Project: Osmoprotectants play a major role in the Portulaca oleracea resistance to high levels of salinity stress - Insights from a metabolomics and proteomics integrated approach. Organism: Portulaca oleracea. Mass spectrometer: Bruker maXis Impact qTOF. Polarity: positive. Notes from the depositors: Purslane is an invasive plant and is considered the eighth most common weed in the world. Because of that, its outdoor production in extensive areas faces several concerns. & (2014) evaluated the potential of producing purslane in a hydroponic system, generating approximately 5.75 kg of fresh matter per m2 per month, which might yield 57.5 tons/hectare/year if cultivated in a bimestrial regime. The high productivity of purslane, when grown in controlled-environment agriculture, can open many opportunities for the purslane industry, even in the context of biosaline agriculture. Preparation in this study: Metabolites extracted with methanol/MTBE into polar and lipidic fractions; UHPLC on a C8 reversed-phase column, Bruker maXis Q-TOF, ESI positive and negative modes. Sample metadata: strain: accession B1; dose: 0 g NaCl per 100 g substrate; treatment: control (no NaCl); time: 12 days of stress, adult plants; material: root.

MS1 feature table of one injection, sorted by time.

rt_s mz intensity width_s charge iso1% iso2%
138 406.3 9.0e2 13 - - -
138 295.3 1.1e3 4 - - -
138 498.8 8.2e2 11 - - -
139 327.2 1.5e3 8 - - -
139 956.6 1.5e3 6 1 76 -
139 331.9 8.7e2 7 - - -
139 306.9 9.0e2 10 - - -
139 442.3 8.7e2 12 - - -
140 961.6 2.1e3 5 1 57 -
140 362.9 1.3e3 11 - - -
140 569.4 1.1e3 5 - - -
140 431.2 9.5e2 27 - - -
140 323.2 1.9e3 6 - - -
140 960.0 1.0e3 7 - - -
140 430.9 8.9e2 7 - - -
141 836.5 1.3e3 4 - - -
141 758.9 8.2e2 3 - - -
141 568.4 1.4e3 11 - - -
141 300.9 9.2e2 21 - - -
141 642.8 9.0e2 7 - - -
142 530.5 1.6e3 8 - - -
142 857.5 1.4e3 5 1 61 -
142 495.8 1.3e3 7 - - -
142 835.5 2.0e3 6 - - -
142 531.5 1.1e3 6 - - -
142 604.8 8.8e2 14 - - -
143 286.1 1.3e3 9 - - -
143 438.4 1.0e3 9 - - -
143 759.2 8.2e2 6 - - -
143 293.2 1.7e3 30 - - -
143 736.5 1.5e3 5 1 64 -
143 575.5 9.3e2 8 - - -
144 294.9 2.5e3 9 - - -
144 925.7 8.8e2 8 - - -
144 323.1 2.4e3 4 - - -
145 420.3 1.1e3 17 - - -
145 868.1 1.0e3 12 - - -
146 739.9 8.6e2 5 - - -
146 700.6 8.4e2 17 - - -
146 441.3 2.1e3 18 - - -
146 289.2 1.9e3 105 - - -
146 809.6 9.0e2 17 - - -
147 719.5 2.0e3 8 1 49 -
147 810.1 8.8e2 14 - - -
147 697.5 1.5e3 7 1 51 -
147 693.5 8.6e2 11 - - -
148 779.5 1.7e3 7 - - -
148 741.4 1.2e3 5 - - -
148 509.8 8.6e2 41 - - -
148 295.3 1.3e3 7 - - -
148 720.5 9.0e2 15 - - -
148 378.9 8.7e2 6 - - -
149 323.1 2.1e3 2 - - -
149 363.3 9.1e2 3 - - -
150 286.1 1.3e3 2 - - -
150 299.9 1.1e3 11 - - -
150 373.9 9.3e2 29 - - -
150 442.3 8.3e2 4 - - -
150 642.8 8.2e2 3 - - -
150 813.5 2.2e3 6 1 65 -
150 301.1 1.8e3 5 - - -
150 599.5 1.1e3 6 - - -
150 430.9 8.4e2 5 - - -
151 396.4 9.9e2 3 - - -
152 415.4 2.3e3 6 - - -
152 455.3 8.2e2 9 - - -
152 327.2 2.1e3 7 - - -
152 301.1 1.9e3 2 - - -
152 739.5 1.3e3 16 - - -
152 984.2 1.1e3 7 - - -
152 467.4 9.2e2 9 - - -
152 728.5 8.8e2 6 - - -
152 372.9 8.4e2 19 - - -
153 663.5 1.2e3 54 - - -
153 330.2 8.5e2 22 - - -
153 932.6 2.0e3 7 1 67 -
153 938.6 1.6e3 7 - - -
153 523.9 1.4e3 28 - - -
153 362.9 1.2e3 4 - - -
153 717.6 8.7e2 6 - - -
153 759.2 8.6e2 8 - - -
154 465.3 1.5e3 8 - - -
154 449.3 1.2e3 7 - - -
154 416.4 1.2e3 5 - - -
154 797.6 1.1e3 8 - - -
154 604.8 9.2e2 11 - - -
154 483.3 9.0e2 7 - - -
154 738.5 2.3e3 8 - - -
154 506.9 8.6e2 5 - - -
155 716.6 1.3e3 7 - - -
155 471.8 1.9e3 3 - - -
155 286.1 1.6e3 8 - - -
155 505.9 1.3e3 22 - - -
156 1522.0 1.8e3 3 - - -
156 489.8 1.7e3 12 - - -
156 1223.0 1.2e3 36 - - -
156 294.9 2.4e3 2 1 31 -
156 301.1 1.8e3 5 - - -
156 495.8 1.1e3 37 - - -
156 453.3 9.4e2 3 - - -
